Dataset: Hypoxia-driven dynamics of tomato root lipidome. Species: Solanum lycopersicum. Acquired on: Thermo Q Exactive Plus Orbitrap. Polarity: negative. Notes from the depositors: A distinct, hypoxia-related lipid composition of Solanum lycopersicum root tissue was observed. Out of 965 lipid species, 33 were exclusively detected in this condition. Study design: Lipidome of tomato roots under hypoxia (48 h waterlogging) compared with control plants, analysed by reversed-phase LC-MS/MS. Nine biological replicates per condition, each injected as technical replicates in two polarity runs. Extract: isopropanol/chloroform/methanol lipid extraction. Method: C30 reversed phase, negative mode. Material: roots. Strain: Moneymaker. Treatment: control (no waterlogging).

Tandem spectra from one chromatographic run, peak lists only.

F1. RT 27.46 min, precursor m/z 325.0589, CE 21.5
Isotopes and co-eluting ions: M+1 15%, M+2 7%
**ABUNDANT [25-100%]** 325.0588	162.0246
**LESS ABUNDANT [5-25%]** 163.0325
**LOW ABUNDANCE [0-5%]** 294.7257	230.8828

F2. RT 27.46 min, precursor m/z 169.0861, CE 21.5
**ABUNDANT [25-100%]** 169.0860	125.0958
**LESS ABUNDANT [5-25%]** 134.8641	125.0592	97.0645	71.0487

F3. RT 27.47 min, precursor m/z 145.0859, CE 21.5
**ABUNDANT [25-100%]** 115.9193	100.9322
**LESS ABUNDANT [5-25%]** 145.0857	116.9195	101.0592	99.0803	83.0487
**LOW ABUNDANCE [0-5%]** 101.9323

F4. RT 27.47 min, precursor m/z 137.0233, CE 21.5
**ABUNDANT [25-100%]** 137.0233	93.0331
**LESS ABUNDANT [5-25%]** 108.0202	73.9809

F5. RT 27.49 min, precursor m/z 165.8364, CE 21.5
**ABUNDANT [25-100%]** 165.8363
**LESS ABUNDANT [5-25%]** 134.0058	57.9745

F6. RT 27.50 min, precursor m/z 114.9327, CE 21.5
**ABUNDANT [25-100%]** 114.9327	99.9243	68.9942
**LESS ABUNDANT [5-25%]** 97.9298
**LOW ABUNDANCE [0-5%]** 71.0485	71.0125	56.0736	51.9019

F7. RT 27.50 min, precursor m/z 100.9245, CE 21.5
**ABUNDANT [25-100%]** 100.9246
**LESS ABUNDANT [5-25%]** 71.0389	71.0347
**LOW ABUNDANCE [0-5%]** 96.9935	57.0330

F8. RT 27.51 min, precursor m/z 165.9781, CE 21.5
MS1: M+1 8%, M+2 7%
**ABUNDANT [25-100%]** 165.9781
**LOW ABUNDANCE [0-5%]** 134.0055	57.9742

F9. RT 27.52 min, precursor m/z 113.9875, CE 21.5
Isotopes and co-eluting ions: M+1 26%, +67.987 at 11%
**ABUNDANT [25-100%]** 69.9976	68.9942
**LESS ABUNDANT [5-25%]** 113.9876	97.9299	59.0486

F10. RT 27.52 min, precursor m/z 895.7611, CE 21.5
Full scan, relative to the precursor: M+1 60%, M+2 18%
**ABUNDANT [25-100%]** 704.0486	459.2853	363.0663	316.1095	288.2319	70.9169	70.9128

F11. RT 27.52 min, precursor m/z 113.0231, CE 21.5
**ABUNDANT [25-100%]** 68.9942

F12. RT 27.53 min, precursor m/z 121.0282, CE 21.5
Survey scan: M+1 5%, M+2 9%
**ABUNDANT [25-100%]** 121.0282
**LESS ABUNDANT [5-25%]** 94.0282
**LOW ABUNDANCE [0-5%]** 93.0876

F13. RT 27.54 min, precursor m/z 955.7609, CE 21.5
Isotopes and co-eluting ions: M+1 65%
**ABUNDANT [25-100%]** 645.1579	527.0257	470.8735	441.5129	432.2372	339.3258	198.8069	91.0782

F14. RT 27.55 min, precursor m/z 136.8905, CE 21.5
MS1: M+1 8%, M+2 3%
**ABUNDANT [25-100%]** 136.8905
**LESS ABUNDANT [5-25%]** 93.0331
**LOW ABUNDANCE [0-5%]** 107.8932	67.9013	67.0715

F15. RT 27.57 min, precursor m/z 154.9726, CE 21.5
**ABUNDANT [25-100%]** 112.9842	60.9856
**LESS ABUNDANT [5-25%]** 68.9942	58.9899

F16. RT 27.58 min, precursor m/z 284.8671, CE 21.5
**ABUNDANT [25-100%]** 252.8770	69.9177
**LESS ABUNDANT [5-25%]** 158.8897

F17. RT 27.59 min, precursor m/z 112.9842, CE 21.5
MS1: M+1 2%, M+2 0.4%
**ABUNDANT [25-100%]** 68.9942
**LESS ABUNDANT [5-25%]** 112.9842

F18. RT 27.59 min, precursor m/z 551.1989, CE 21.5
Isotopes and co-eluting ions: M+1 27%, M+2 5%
**ABUNDANT [25-100%]** 112.9842
**LESS ABUNDANT [5-25%]** 68.9942

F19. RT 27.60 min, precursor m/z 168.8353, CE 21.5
**ABUNDANT [25-100%]** 168.8353	125.0958
**LOW ABUNDANCE [0-5%]** 125.0596	97.0644	83.0485	71.0486

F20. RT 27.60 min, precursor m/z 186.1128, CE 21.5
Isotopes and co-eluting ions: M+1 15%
**ABUNDANT [25-100%]** 186.1127	158.8920	142.8970	125.0958
**LOW ABUNDANCE [0-5%]** 141.9039

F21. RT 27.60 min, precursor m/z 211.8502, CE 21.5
**ABUNDANT [25-100%]** 180.8584	179.8584
**LESS ABUNDANT [5-25%]** 211.8484	118.9229

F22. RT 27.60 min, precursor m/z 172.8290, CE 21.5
**ABUNDANT [25-100%]** 172.8298	111.0801
**LOW ABUNDANCE [0-5%]** 156.8938	129.8780	129.0908	112.9842	59.0124

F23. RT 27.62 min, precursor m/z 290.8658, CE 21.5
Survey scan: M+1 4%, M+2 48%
**ABUNDANT [25-100%]** 258.8758
**LESS ABUNDANT [5-25%]** 164.8881
**LOW ABUNDANCE [0-5%]** 112.9841

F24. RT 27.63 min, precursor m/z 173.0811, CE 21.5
**ABUNDANT [25-100%]** 173.0809	111.0801	68.9840
**LESS ABUNDANT [5-25%]** 129.8779	129.0905	112.9842
**LOW ABUNDANCE [0-5%]** 156.8943	155.8852	129.0545	128.8790	127.1115	116.9274	115.9195	99.9242	76.9577	59.0122

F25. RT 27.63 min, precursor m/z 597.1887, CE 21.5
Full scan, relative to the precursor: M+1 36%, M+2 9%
**ABUNDANT [25-100%]** 158.9745	115.9193
**LESS ABUNDANT [5-25%]** 112.9839	100.9322

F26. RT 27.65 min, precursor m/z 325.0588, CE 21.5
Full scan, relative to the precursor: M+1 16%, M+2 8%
**ABUNDANT [25-100%]** 325.0588	162.0247
**LESS ABUNDANT [5-25%]** 163.0322
**LOW ABUNDANCE [0-5%]** 307.1909	230.8807

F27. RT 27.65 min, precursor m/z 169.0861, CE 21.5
**ABUNDANT [25-100%]** 169.0862	125.0958
**LESS ABUNDANT [5-25%]** 134.8642	125.0597	97.0643	71.0485
**LOW ABUNDANCE [0-5%]** 100.9659

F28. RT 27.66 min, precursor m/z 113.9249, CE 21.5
**ABUNDANT [25-100%]** 113.9249	69.9976	68.9942
**LESS ABUNDANT [5-25%]** 97.9297	57.0330
**LOW ABUNDANCE [0-5%]** 59.0488

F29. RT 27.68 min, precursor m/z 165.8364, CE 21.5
**ABUNDANT [25-100%]** 165.8364
**LESS ABUNDANT [5-25%]** 134.0057	57.9745

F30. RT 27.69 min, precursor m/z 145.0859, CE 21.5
**ABUNDANT [25-100%]** 115.9193	100.9321
**LESS ABUNDANT [5-25%]** 145.0855	116.9193	101.0594	99.9244	99.0803	83.0488

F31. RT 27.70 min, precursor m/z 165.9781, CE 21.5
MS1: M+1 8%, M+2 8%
**ABUNDANT [25-100%]** 165.9781
**LOW ABUNDANCE [0-5%]** 134.0058	57.9744

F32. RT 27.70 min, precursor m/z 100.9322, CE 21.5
**ABUNDANT [25-100%]** 100.9321
**LOW ABUNDANCE [0-5%]** 57.0330

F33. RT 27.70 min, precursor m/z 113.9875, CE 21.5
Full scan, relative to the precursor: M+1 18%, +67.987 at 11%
**ABUNDANT [25-100%]** 69.9976	68.9942
**LESS ABUNDANT [5-25%]** 113.9879	97.9297	59.0486

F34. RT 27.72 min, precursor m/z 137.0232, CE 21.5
**ABUNDANT [25-100%]** 137.0234	93.0330
**LESS ABUNDANT [5-25%]** 108.0204

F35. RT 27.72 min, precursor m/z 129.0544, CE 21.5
**ABUNDANT [25-100%]** 129.0545	101.0228	85.0279	61.9870
**LESS ABUNDANT [5-25%]** 101.9355	99.9244	89.8946	69.0589

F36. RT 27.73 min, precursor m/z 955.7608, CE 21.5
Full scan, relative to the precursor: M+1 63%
**ABUNDANT [25-100%]** 871.2529	661.3287	598.6608	523.0662	500.9764	385.3819	353.3433	222.7766	146.0533

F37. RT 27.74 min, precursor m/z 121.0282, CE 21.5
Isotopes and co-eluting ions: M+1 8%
**ABUNDANT [25-100%]** 121.0282
**LESS ABUNDANT [5-25%]** 94.0282
**LOW ABUNDANCE [0-5%]** 75.9018	50.0046

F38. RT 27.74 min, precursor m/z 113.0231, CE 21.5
**ABUNDANT [25-100%]** 68.9942

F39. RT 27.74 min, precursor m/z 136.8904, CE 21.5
**ABUNDANT [25-100%]** 136.8905
**LESS ABUNDANT [5-25%]** 93.0331
**LOW ABUNDANCE [0-5%]** 108.0203	72.8961

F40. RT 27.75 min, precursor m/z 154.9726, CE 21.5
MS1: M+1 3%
**ABUNDANT [25-100%]** 112.9842	60.9856
**LESS ABUNDANT [5-25%]** 68.9942	58.9900
